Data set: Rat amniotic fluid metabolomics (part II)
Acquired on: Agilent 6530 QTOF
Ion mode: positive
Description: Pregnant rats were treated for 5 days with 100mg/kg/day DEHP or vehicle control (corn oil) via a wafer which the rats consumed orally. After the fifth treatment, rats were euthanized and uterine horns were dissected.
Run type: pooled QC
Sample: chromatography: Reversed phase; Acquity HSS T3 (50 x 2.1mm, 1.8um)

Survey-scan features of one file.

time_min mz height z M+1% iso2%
0.49 125.986 1.5e6 1 4 1
0.49 84.960 5.0e5 1 1 1
0.49 167.013 1.2e5 1 6 -
0.50 110.009 1.0e6 1 16 14
0.50 151.035 4.9e5 1 18 14
0.50 214.918 2.1e5 1 4 -
0.50 239.967 2.0e5 1 19 16
0.50 198.940 1.6e5 1 16 15
0.50 223.989 1.4e5 - - -
0.50 255.944 7.5e4 1 7 -
0.50 328.898 4.5e4 1 18 19
0.50 225.987 4.1e4 1 20 8
0.50 224.990 4.1e4 - - -
0.50 344.876 3.8e4 1 8 5
0.50 458.856 3.2e4 1 25 21
0.53 152.948 3.9e4 - - -
0.54 288.924 6.2e4 - - -
0.54 220.935 3.3e4 - - -
0.54 226.953 2.4e5 - - -
0.54 90.978 1.3e5 - - -
0.54 158.965 8.1e4 - - -
0.54 242.926 6.6e4 - - -
0.54 362.927 3.7e4 - - -
0.56 216.924 6.6e4 - - -
0.59 280.092 7.5e4 - - -
0.59 296.066 6.3e4 - - -
0.62 260.989 4.5e4 - - -
0.62 279.169 4.3e4 - - -
0.63 61.023 2.6e5 1 2 -
0.63 118.066 2.3e5 1 6 -
0.63 140.047 9.2e4 1 5 -
0.63 193.132 7.0e4 1 12 -
0.63 114.046 5.5e4 1 7 -
0.63 136.027 5.0e4 - - -
0.69 162.110 7.6e4 1 8 1
0.70 429.024 6.8e4 1 13 4
0.70 236.996 6.2e4 1 7 2
0.71 315.079 1.3e6 1 12 2
0.71 215.015 1.2e6 1 7 1
0.71 230.989 8.9e4 1 6 7
